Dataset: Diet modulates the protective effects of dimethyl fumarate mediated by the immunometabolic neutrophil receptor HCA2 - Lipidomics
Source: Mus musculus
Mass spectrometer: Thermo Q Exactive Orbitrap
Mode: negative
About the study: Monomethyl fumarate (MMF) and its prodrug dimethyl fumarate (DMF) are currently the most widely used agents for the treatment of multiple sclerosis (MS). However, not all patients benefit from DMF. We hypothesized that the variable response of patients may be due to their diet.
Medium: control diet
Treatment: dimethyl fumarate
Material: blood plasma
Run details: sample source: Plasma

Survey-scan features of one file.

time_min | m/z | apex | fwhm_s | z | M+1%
9.56 | 2458.7350 | 6.0e5 | 10 | 1 | 81
9.56 | 787.5761 | 4.0e5 | 18 | - | -
9.56 | 1580.1703 | 3.7e5 | 14 | - | -
9.56 | 2476.6938 | 2.4e5 | 21 | 1 | 112
9.56 | 2518.6766 | 2.4e5 | 28 | - | -
9.56 | 2461.7240 | 2.1e5 | 14 | - | -
9.56 | 2364.7523 | 1.9e5 | 14 | - | -
9.56 | 2432.7298 | 1.9e5 | 20 | - | -
9.56 | 2451.6972 | 1.8e5 | 20 | - | -
9.56 | 2658.6379 | 1.8e5 | 24 | 1 | 190
9.56 | 988.5520 | 1.2e5 | 37 | - | -
9.60 | 2555.6675 | 6.7e5 | 13 | 1 | 179
9.60 | 343.9947 | 5.7e5 | 27 | - | -
9.60 | 776.5640 | 5.1e5 | 14 | 1 | 45
9.60 | 2446.7198 | 4.4e5 | 24 | 1 | 92
9.60 | 2549.6906 | 4.0e5 | 13 | 1 | 65
9.60 | 1761.1181 | 3.9e5 | 17 | 1 | 82
9.60 | 730.5411 | 3.8e5 | 20 | - | -
9.60 | 1704.1441 | 3.8e5 | 30 | 1 | 79
9.60 | 2489.7136 | 3.5e5 | 14 | 1 | 140
9.60 | 1711.1000 | 3.3e5 | 20 | 1 | 98
9.60 | 2614.6595 | 3.1e5 | 17 | 1 | 106
9.60 | 2552.6489 | 3.0e5 | 13 | 1 | 86
9.60 | 2531.6749 | 2.9e5 | 33 | 1 | 81
9.60 | 2529.6746 | 2.4e5 | 21 | - | -
9.60 | 2592.6671 | 2.2e5 | 27 | - | -
9.60 | 2563.6633 | 2.1e5 | 27 | 1 | 74
9.60 | 1667.1081 | 1.9e5 | 18 | - | -
9.60 | 2544.6798 | 1.5e5 | 24 | 1 | 131
9.60 | 2541.6782 | 1.4e5 | 20 | - | -
9.60 | 2499.6918 | 1.1e5 | 24 | - | -
9.67 | 2577.6538 | 4.8e5 | 13 | - | -
9.67 | 1862.0730 | 4.8e5 | 13 | 1 | 117
9.67 | 2452.6881 | 4.7e5 | 13 | 1 | 110
9.67 | 1628.0789 | 3.4e5 | 11 | - | -
9.67 | 967.5517 | 3.3e5 | 23 | - | -
9.67 | 2703.6016 | 2.8e5 | 13 | 1 | 56
9.67 | 2520.6701 | 2.4e5 | 20 | 1 | 93
9.67 | 2590.6633 | 2.1e5 | 24 | - | -
9.67 | 2601.6572 | 1.8e5 | 30 | 1 | 106
9.67 | 2645.6296 | 1.7e5 | 18 | 1 | 160
9.67 | 2501.6969 | 1.2e5 | 18 | 1 | 98
9.74 | 756.5189 | 6.0e5 | 14 | - | -
9.74 | 814.5008 | 5.6e5 | 14 | - | -
9.74 | 1089.5137 | 5.5e5 | 17 | 1 | 51
9.74 | 1805.1004 | 4.6e5 | 17 | 1 | 114
9.74 | 808.5123 | 3.5e5 | 14 | - | -
9.74 | 899.5667 | 3.4e5 | 14 | - | -
9.74 | 1832.1198 | 2.4e5 | 10 | - | -
9.74 | 1873.0917 | 1.8e5 | 26 | - | -
9.74 | 1664.1779 | 1.7e5 | 33 | - | -
9.74 | 898.6169 | 1.3e5 | 24 | - | -
9.74 | 2576.6666 | 1.2e5 | 30 | - | -
9.74 | 2609.6431 | 1.0e5 | 21 | - | -
9.78 | 782.5336 | 4.7e5 | 13 | 1 | 51
9.78 | 878.5532 | 2.5e5 | 17 | - | -
9.78 | 1779.0878 | 1.2e5 | 13 | - | -
9.78 | 2534.6907 | 1.2e5 | 26 | - | -
9.84 | 1713.1139 | 4.8e5 | 17 | 1 | 75
9.84 | 1750.1211 | 4.7e5 | 13 | 1 | 59
9.84 | 791.6081 | 4.6e5 | 14 | 1 | 52
9.84 | 1657.1330 | 4.5e5 | 13 | 1 | 90
9.84 | 361.1634 | 4.5e5 | 67 | - | -
9.84 | 919.6181 | 3.6e5 | 14 | 1 | 53
9.84 | 1683.1416 | 3.0e5 | 27 | - | -
9.84 | 1781.1007 | 2.8e5 | 17 | 1 | 95
9.84 | 868.6019 | 2.2e5 | 37 | - | -
9.84 | 1033.5434 | 1.9e5 | 22 | - | -
9.84 | 1626.1652 | 1.9e5 | 13 | - | -
9.84 | 1838.0774 | 1.7e5 | 13 | - | -
9.84 | 405.1898 | 1.6e5 | 19 | - | -
9.84 | 946.5344 | 1.6e5 | 14 | - | -
9.84 | 1818.1172 | 1.4e5 | 14 | 1 | 90
9.84 | 1840.0751 | 1.3e5 | 11 | - | -
9.84 | 1875.0975 | 1.2e5 | 14 | - | -
9.84 | 935.5864 | 1.2e5 | 17 | - | -
9.84 | 1886.1018 | 1.1e5 | 14 | - | -
9.84 | 904.5702 | 9.2e4 | 14 | - | -
9.90 | 810.5308 | 4.9e5 | 13 | 1 | 55
9.90 | 1724.1116 | 4.4e5 | 14 | 1 | 155
9.90 | 976.5526 | 4.2e5 | 17 | 1 | 59
9.90 | 1747.0934 | 3.4e5 | 14 | 1 | 166
9.90 | 1133.5007 | 3.2e5 | 13 | - | -
9.90 | 961.4768 | 1.9e5 | 14 | - | -
9.90 | 1044.5411 | 1.9e5 | 17 | 1 | 64
9.90 | 1849.0899 | 1.5e5 | 14 | - | -
9.90 | 1760.1373 | 1.0e5 | 23 | - | -
9.96 | 1100.5279 | 1.9e5 | 19 | 1 | 56
9.96 | 1002.5722 | 1.2e5 | 17 | - | -
9.96 | 1168.5149 | 1.1e5 | 26 | - | -
10.01 | 816.5180 | 4.9e5 | 23 | 1 | 51
10.01 | 708.5477 | 4.1e5 | 12 | - | -
10.01 | 845.5290 | 3.5e5 | 12 | - | -
10.01 | 938.5366 | 2.4e5 | 32 | 1 | 53
10.01 | 913.5158 | 2.2e5 | 12 | - | -
10.01 | 884.5062 | 2.1e5 | 9 | - | -
10.01 | 888.6143 | 2.1e5 | 12 | 1 | 57
10.01 | 916.5345 | 1.8e5 | 12 | - | -
10.01 | 1006.5247 | 1.6e5 | 30 | 1 | 50
10.01 | 952.4949 | 1.6e5 | 16 | - | -
10.01 | 832.5136 | 1.4e5 | 16 | - | -
10.01 | 894.5489 | 1.3e5 | 26 | - | -
10.01 | 984.5236 | 9.0e4 | 26 | - | -
10.06 | 1074.5108 | 9.2e4 | 23 | - | -
10.11 | 948.5565 | 6.8e5 | 12 | 1 | 56
10.11 | 1584.1643 | 5.2e5 | 12 | 1 | 88
10.11 | 774.5452 | 4.2e5 | 12 | - | -
10.11 | 1016.5435 | 3.7e5 | 12 | - | -
10.11 | 726.5465 | 3.7e5 | 12 | 1 | 37
10.11 | 1084.5299 | 2.2e5 | 12 | 1 | 55
10.11 | 826.5985 | 1.4e5 | 12 | - | -
10.11 | 1642.1316 | 1.2e5 | 13 | - | -
10.11 | 1034.5530 | 1.1e5 | 23 | - | -
10.11 | 1152.5154 | 1.1e5 | 12 | - | -
10.11 | 1030.4944 | 1.1e5 | 13 | - | -
10.11 | 1790.1266 | 1.0e5 | 19 | - | -
10.11 | 1733.1466 | 1.0e5 | 16 | - | -
10.11 | 1225.5032 | 8.0e4 | 12 | - | -
10.16 | 974.5731 | 6.5e5 | 13 | 1 | 54
10.16 | 762.5673 | 4.5e5 | 34 | 1 | 41
10.16 | 1588.1554 | 4.3e5 | 30 | 1 | 113
10.16 | 1088.5273 | 3.9e5 | 16 | - | -
10.16 | 1042.5610 | 3.4e5 | 13 | 1 | 51
10.16 | 1656.1477 | 3.4e5 | 20 | 1 | 100
10.16 | 806.5400 | 3.2e5 | 13 | 1 | 49
10.16 | 1679.1747 | 2.9e5 | 23 | - | -
10.16 | 860.6041 | 2.4e5 | 13 | - | -
10.16 | 1626.1716 | 2.2e5 | 17 | 1 | 86
10.16 | 1746.1625 | 2.2e5 | 23 | 1 | 102
10.16 | 1156.5151 | 2.1e5 | 12 | - | -
10.16 | 767.5440 | 2.1e5 | 26 | - | -
10.16 | 1788.1361 | 2.0e5 | 17 | - | -
10.16 | 1600.1591 | 1.9e5 | 23 | 1 | 114
10.16 | 1058.5570 | 1.8e5 | 30 | - | -
10.16 | 978.5660 | 1.8e5 | 26 | - | -
10.16 | 1596.1583 | 1.7e5 | 12 | 1 | 82
10.16 | 1668.1478 | 1.7e5 | 16 | 1 | 94
10.16 | 1792.1201 | 1.5e5 | 26 | 1 | 117
10.16 | 833.5662 | 1.5e5 | 12 | - | -
10.16 | 1814.1434 | 1.5e5 | 20 | - | -
10.16 | 1861.1027 | 1.2e5 | 23 | - | -
10.16 | 1664.1513 | 1.2e5 | 12 | 1 | 102
10.16 | 966.5636 | 1.2e5 | 29 | - | -
10.16 | 1736.1326 | 1.2e5 | 16 | - | -
10.16 | 1830.1328 | 1.0e5 | 9 | - | -
10.16 | 1046.5551 | 9.9e4 | 16 | - | -
10.16 | 1804.1175 | 9.6e4 | 12 | 1 | 110
10.16 | 702.5457 | 8.8e4 | 23 | - | -
10.16 | 1574.1401 | 8.7e4 | 26 | - | -
10.16 | 1710.1189 | 8.3e4 | 12 | - | -
10.16 | 1090.5326 | 6.9e4 | 12 | - | -
10.22 | 293.1759 | 5.1e5 | 20 | - | -
10.22 | 1522.1358 | 5.0e5 | 17 | - | -
10.22 | 990.5683 | 3.9e5 | 32 | 1 | 67
10.22 | 910.5799 | 3.1e5 | 19 | 1 | 57
10.22 | 782.5723 | 2.9e5 | 37 | 1 | 35
10.22 | 1763.1484 | 1.4e5 | 20 | - | -
10.28 | 752.5250 | 6.7e5 | 14 | - | -
10.28 | 1718.1605 | 5.4e5 | 11 | 1 | 90
10.28 | 678.3809 | 4.9e5 | 14 | 1 | 42
10.28 | 808.5499 | 2.7e5 | 20 | - | -
10.28 | 1648.1848 | 2.5e5 | 14 | - | -
10.28 | 1854.1344 | 1.5e5 | 17 | - | -
10.28 | 1675.1852 | 1.3e5 | 17 | - | -
10.34 | 895.5808 | 4.7e5 | 18 | - | -
10.34 | 960.5949 | 4.0e5 | 14 | - | -
10.34 | 1662.1682 | 3.6e5 | 14 | - | -
10.34 | 1093.5153 | 2.4e5 | 14 | - | -
10.34 | 1704.1483 | 2.1e5 | 17 | 1 | 88
10.34 | 1637.1579 | 2.0e5 | 33 | - | -
10.34 | 1039.5417 | 1.6e5 | 14 | - | -
10.34 | 1857.1239 | 1.2e5 | 23 | - | -
10.34 | 1928.0969 | 1.0e5 | 20 | - | -
10.40 | 1749.1295 | 5.3e5 | 14 | - | -
10.40 | 2447.7359 | 5.1e5 | 14 | - | -
10.40 | 1622.1727 | 5.1e5 | 18 | 1 | 82
10.40 | 2514.7234 | 5.0e5 | 17 | - | -
10.40 | 773.5353 | 4.7e5 | 14 | - | -
10.40 | 1722.1639 | 4.2e5 | 14 | - | -
10.40 | 955.5554 | 4.0e5 | 14 | - | -
10.40 | 1677.1846 | 3.3e5 | 18 | - | -
10.40 | 1745.1661 | 2.7e5 | 20 | - | -
10.40 | 1858.1183 | 2.5e5 | 17 | - | -
10.40 | 1691.1746 | 2.3e5 | 23 | - | -
10.40 | 877.6476 | 1.9e5 | 20 | - | -
10.40 | 2449.7454 | 1.7e5 | 21 | - | -
10.40 | 543.4422 | 1.2e5 | 21 | - | -
10.40 | 362.1669 | 8.4e4 | 40 | - | -
10.44 | 914.5366 | 5.7e5 | 14 | 1 | 52
10.44 | 792.5769 | 4.0e5 | 14 | - | -
10.44 | 1842.1329 | 2.1e5 | 17 | 1 | 89
10.44 | 2539.7302 | 1.7e5 | 14 | - | -
10.51 | 892.5356 | 4.2e5 | 13 | 1 | 42
10.51 | 1674.1108 | 4.1e5 | 14 | 1 | 83
10.51 | 1774.1437 | 3.8e5 | 20 | 1 | 139
10.51 | 1535.1747 | 3.8e5 | 14 | - | -
10.51 | 1548.1585 | 2.8e5 | 17 | 1 | 118
10.51 | 2371.7246 | 2.3e5 | 13 | - | -
10.51 | 2439.7084 | 2.1e5 | 13 | - | -
10.51 | 2603.7067 | 1.3e5 | 34 | - | -
10.56 | 2397.7341 | 5.8e5 | 14 | 1 | 136
10.56 | 728.5246 | 5.1e5 | 14 | - | -
10.56 | 1584.1215 | 4.1e5 | 20 | 1 | 90
10.56 | 2465.7189 | 3.4e5 | 14 | 1 | 114
10.56 | 1574.1688 | 1.7e5 | 14 | 1 | 100
10.56 | 2533.7210 | 1.5e5 | 31 | 1 | 183
10.56 | 954.5678 | 1.2e5 | 14 | - | -
10.56 | 767.5444 | 1.0e5 | 14 | - | -
10.61 | 2459.6960 | 7.1e5 | 14 | 1 | 166
10.61 | 750.5446 | 6.7e5 | 14 | 1 | 38
10.61 | 745.5039 | 5.9e5 | 14 | 1 | 28
10.61 | 821.5657 | 4.8e5 | 14 | - | -
10.61 | 1554.1221 | 3.8e5 | 14 | 1 | 85
10.61 | 886.5814 | 3.7e5 | 14 | - | -
10.61 | 1647.1503 | 3.6e5 | 14 | - | -
10.61 | 2527.6803 | 3.5e5 | 14 | 1 | 133
10.61 | 1836.1034 | 2.5e5 | 14 | 1 | 98
10.61 | 1578.1629 | 2.4e5 | 20 | - | -
10.61 | 862.5357 | 2.3e5 | 14 | - | -
10.61 | 1582.1471 | 2.0e5 | 14 | - | -
10.61 | 1562.1321 | 1.7e5 | 20 | 1 | 89
10.61 | 1646.1567 | 1.7e5 | 14 | - | -
10.61 | 784.5499 | 1.6e5 | 14 | - | -
10.61 | 2409.7049 | 1.4e5 | 24 | - | -
10.68 | 1768.1160 | 7.0e5 | 14 | 1 | 101
10.68 | 950.5071 | 5.6e5 | 18 | 1 | 66
10.68 | 2349.7317 | 4.5e5 | 13 | 1 | 123
10.68 | 2417.7247 | 3.1e5 | 10 | 1 | 159
10.68 | 1018.4936 | 2.8e5 | 18 | - | -
10.68 | 1710.0761 | 2.8e5 | 14 | - | -
10.68 | 1076.5295 | 2.4e5 | 20 | - | -
10.68 | 2596.6786 | 1.8e5 | 14 | - | -
10.74 | 2373.7332 | 6.4e5 | 13 | 1 | 166
10.74 | 2441.7212 | 5.3e5 | 13 | 1 | 120
10.74 | 2468.7376 | 4.6e5 | 14 | - | -
10.74 | 760.5293 | 2.9e5 | 20 | - | -
10.74 | 2509.7014 | 2.7e5 | 20 | - | -
10.74 | 1794.1372 | 1.3e5 | 20 | - | -
10.78 | 2400.7485 | 5.3e5 | 21 | 1 | 63
10.78 | 1572.0300 | 3.6e5 | 10 | 2 | 95
10.78 | 1689.1845 | 3.5e5 | 17 | - | -
10.78 | 808.5507 | 3.2e5 | 18 | - | -
10.78 | 1611.1333 | 3.2e5 | 14 | - | -
10.78 | 2410.7150 | 1.7e5 | 24 | - | -
10.85 | 1600.1291 | 5.9e5 | 14 | 1 | 104
10.85 | 795.5189 | 5.0e5 | 17 | 1 | 61
10.85 | 2518.7528 | 4.8e5 | 19 | - | -
10.85 | 1678.2053 | 4.1e5 | 14 | 1 | 141
10.85 | 1681.1672 | 3.3e5 | 14 | - | -
10.85 | 859.6100 | 3.3e5 | 17 | - | -
10.85 | 741.5899 | 2.1e5 | 14 | - | -
10.85 | 1746.1908 | 1.8e5 | 14 | 1 | 135
10.85 | 1102.7719 | 1.5e5 | 14 | - | -
10.85 | 1652.1869 | 8.1e4 | 14 | - | -
10.91 | 2609.7363 | 5.4e5 | 14 | 1 | 168
10.91 | 936.5973 | 4.9e5 | 17 | 1 | 60
10.91 | 1654.1572 | 4.0e5 | 14 | 1 | 92
10.91 | 1810.1134 | 4.0e5 | 17 | 1 | 106
10.91 | 700.5285 | 3.1e5 | 13 | 1 | 60
10.91 | 2499.7704 | 2.9e5 | 17 | 1 | 127
10.91 | 896.6034 | 2.4e5 | 14 | - | -
10.91 | 1153.5871 | 1.9e5 | 14 | - | -
10.91 | 2677.7210 | 1.8e5 | 14 | 1 | 176
10.96 | 1869.1476 | 6.1e5 | 10 | 1 | 67
10.96 | 820.5919 | 4.9e5 | 27 | 1 | 40
10.96 | 726.5903 | 3.0e5 | 13 | - | -
10.96 | 1041.5275 | 3.0e5 | 14 | - | -
10.96 | 1758.1839 | 2.6e5 | 17 | 1 | 125
10.96 | 912.5513 | 2.4e5 | 17 | - | -
10.96 | 2569.7657 | 1.8e5 | 14 | - | -
10.96 | 876.5724 | 1.6e5 | 17 | - | -
10.96 | 841.6179 | 1.4e5 | 19 | - | -
10.96 | 2567.7561 | 1.3e5 | 14 | - | -
11.01 | 1776.1643 | 6.0e5 | 9 | 1 | 109
11.01 | 2519.7622 | 5.6e5 | 23 | - | -
11.01 | 968.5708 | 1.7e5 | 19 | - | -
11.01 | 2521.7558 | 1.2e5 | 17 | - | -
11.06 | 2453.7742 | 3.7e5 | 20 | - | -
11.11 | 1639.2380 | 6.2e5 | 11 | - | -
11.11 | 2376.7489 | 4.0e5 | 11 | - | -
11.11 | 1633.1831 | 3.4e5 | 20 | - | -
11.11 | 1701.1607 | 1.8e5 | 29 | - | -
11.11 | 2460.7308 | 1.7e5 | 20 | - | -
11.11 | 2484.7606 | 1.4e5 | 14 | - | -
11.17 | 847.5833 | 6.8e5 | 23 | 1 | 46
11.17 | 267.0919 | 6.8e5 | 14 | - | -
11.17 | 1606.1557 | 6.7e5 | 17 | 1 | 91
11.17 | 829.9630 | 6.1e5 | 17 | 2 | 131
11.17 | 266.8690 | 5.9e5 | 14 | 3 | 65
11.17 | 1660.2048 | 5.6e5 | 14 | 1 | 93
11.17 | 584.5254 | 5.4e5 | 14 | - | -
11.17 | 1616.4069 | 4.8e5 | 14 | - | -
11.17 | 872.6052 | 3.8e5 | 14 | - | -
11.17 | 404.2982 | 3.2e5 | 14 | - | -
11.17 | 404.0470 | 2.9e5 | 14 | 2 | 62
11.17 | 1698.1857 | 2.8e5 | 20 | 1 | 90
11.17 | 699.4961 | 2.5e5 | 14 | - | -
11.17 | 1747.1460 | 2.4e5 | 17 | - | -
11.17 | 266.9721 | 2.1e5 | 14 | - | -
11.17 | 2487.7518 | 1.8e5 | 20 | - | -
11.17 | 267.0834 | 1.7e5 | 14 | - | -
11.17 | 267.3141 | 1.6e5 | 14 | - | -
11.17 | 274.6455 | 1.4e5 | 17 | - | -
11.17 | 508.3413 | 1.3e5 | 11 | - | -
11.20 | 912.5924 | 6.0e5 | 29 | 1 | 51
11.20 | 1762.1154 | 5.0e5 | 17 | 1 | 111
11.20 | 990.5399 | 4.0e5 | 17 | 1 | 59
11.20 | 279.2325 | 3.6e5 | 14 | - | -
11.20 | 960.5491 | 2.9e5 | 23 | - | -
11.20 | 2392.7435 | 2.8e5 | 17 | 1 | 110
11.20 | 838.5544 | 2.7e5 | 17 | - | -
11.20 | 2416.7788 | 2.6e5 | 14 | 1 | 86
11.20 | 1729.2010 | 1.6e5 | 23 | - | -
11.20 | 274.5343 | 1.5e5 | 17 | - | -
11.20 | 274.4223 | 1.0e5 | 17 | 3 | 79
11.25 | 581.5274 | 4.7e5 | 11 | - | -
11.25 | 1648.1944 | 3.0e5 | 12 | - | -
11.25 | 1634.1793 | 2.6e5 | 20 | - | -
11.25 | 1528.1298 | 2.2e5 | 11 | - | -
11.25 | 2548.6925 | 2.2e5 | 17 | 1 | 107
11.25 | 2444.7468 | 1.2e5 | 17 | - | -
11.30 | 792.5564 | 4.4e5 | 20 | - | -
11.30 | 2408.7159 | 2.5e5 | 12 | - | -
11.30 | 758.5396 | 2.3e5 | 15 | - | -
11.30 | 1831.1010 | 1.3e5 | 15 | - | -
11.35 | 2605.7282 | 2.8e5 | 15 | 1 | 160
11.35 | 1391.9267 | 2.5e5 | 12 | - | -
11.35 | 827.5640 | 2.0e5 | 27 | - | -
11.35 | 724.5301 | 1.7e5 | 15 | - | -
11.35 | 1017.5221 | 1.3e5 | 12 | - | -
11.35 | 793.6205 | 1.3e5 | 12 | - | -
11.35 | 2563.7409 | 1.2e5 | 12 | - | -
11.35 | 1702.1663 | 1.2e5 | 15 | - | -
11.35 | 779.5633 | 9.6e4 | 28 | - | -
11.40 | 902.5167 | 4.1e5 | 16 | 1 | 58
11.40 | 1688.1040 | 3.8e5 | 12 | 1 | 119
11.40 | 931.5511 | 2.8e5 | 13 | - | -
11.40 | 888.5498 | 2.7e5 | 22 | 1 | 60
11.40 | 1757.0950 | 2.0e5 | 12 | - | -
11.40 | 1776.1568 | 1.8e5 | 21 | 1 | 89
11.40 | 1675.1449 | 1.7e5 | 15 | 1 | 87
11.40 | 2742.7011 | 1.7e5 | 13 | - | -
11.40 | 902.5541 | 1.5e5 | 16 | - | -
11.40 | 915.5719 | 1.5e5 | 43 | 1 | 63
11.40 | 2673.7079 | 1.5e5 | 16 | 1 | 160
11.40 | 1742.1353 | 1.3e5 | 19 | 1 | 81
11.40 | 1717.1436 | 1.2e5 | 12 | - | -
11.40 | 1898.0844 | 8.1e4 | 16 | 1 | 105
11.40 | 1834.1634 | 7.7e4 | 38 | - | -
11.40 | 1726.1400 | 7.5e4 | 16 | - | -
11.40 | 1967.0786 | 7.1e4 | 13 | - | -
11.40 | 930.5807 | 6.8e4 | 12 | - | -
11.45 | 1888.1326 | 4.4e5 | 16 | 1 | 114
11.45 | 1956.1222 | 2.7e5 | 16 | 1 | 86
11.45 | 970.5048 | 1.9e5 | 13 | - | -
11.45 | 942.6088 | 1.5e5 | 16 | - | -
11.45 | 872.5632 | 1.2e5 | 24 | - | -
11.45 | 1010.5962 | 1.2e5 | 16 | 1 | 72
11.45 | 1769.1491 | 1.2e5 | 13 | 1 | 89
11.45 | 1028.5381 | 1.1e5 | 19 | - | -
11.45 | 1844.1409 | 1.1e5 | 19 | 1 | 105
11.45 | 1534.8610 | 1.1e5 | 13 | - | -
11.45 | 582.5478 | 9.5e4 | 12 | - | -
11.45 | 1810.1184 | 8.9e4 | 13 | 1 | 107
11.45 | 2811.6764 | 8.1e4 | 13 | - | -
11.50 | 1170.5319 | 5.5e5 | 16 | 1 | 50
11.50 | 876.5386 | 4.8e5 | 12 | 1 | 47
11.50 | 1044.5128 | 3.3e5 | 25 | 1 | 57
11.50 | 1238.5165 | 3.0e5 | 16 | 1 | 64
11.50 | 944.5266 | 2.3e5 | 12 | 1 | 42
11.50 | 1112.5004 | 2.2e5 | 19 | 1 | 70
11.50 | 956.5398 | 2.2e5 | 19 | 1 | 53
11.50 | 990.5742 | 2.0e5 | 25 | 1 | 51
11.50 | 980.5865 | 2.0e5 | 22 | 1 | 57
11.50 | 1048.5706 | 1.9e5 | 19 | 1 | 56
11.50 | 960.5973 | 1.8e5 | 16 | 1 | 48
11.50 | 1024.5273 | 1.7e5 | 16 | 1 | 57
11.50 | 815.6330 | 1.6e5 | 16 | - | -
11.50 | 1180.4845 | 1.5e5 | 16 | 1 | 62
11.50 | 1116.5608 | 1.5e5 | 16 | 1 | 48
11.50 | 2024.1090 | 1.5e5 | 12 | 1 | 95
11.50 | 983.5583 | 1.3e5 | 43 | - | -
11.50 | 405.1899 | 1.3e5 | 47 | - | -
11.50 | 1051.5458 | 1.2e5 | 45 | 1 | 58
11.50 | 1092.5124 | 1.2e5 | 16 | - | -
11.50 | 1248.4750 | 1.1e5 | 13 | - | -
11.50 | 1184.5486 | 1.1e5 | 12 | - | -
11.50 | 1058.5613 | 1.0e5 | 22 | 1 | 67
11.50 | 1096.5255 | 1.0e5 | 12 | - | -
11.50 | 1119.5332 | 8.7e4 | 49 | - | -
11.50 | 1078.5833 | 8.2e4 | 16 | 1 | 78
11.50 | 1164.5131 | 6.7e4 | 12 | - | -
11.56 | 789.6159 | 4.3e5 | 15 | 1 | 47
11.56 | 976.5893 | 1.7e5 | 12 | - | -
11.56 | 1306.5039 | 1.5e5 | 13 | 1 | 69
11.56 | 914.6536 | 1.4e5 | 12 | - | -
11.56 | 729.5943 | 1.0e5 | 12 | - | -
11.56 | 732.5572 | 9.7e4 | 16 | - | -
11.56 | 1626.2078 | 8.4e4 | 13 | - | -
11.56 | 940.5549 | 6.8e4 | 34 | - | -
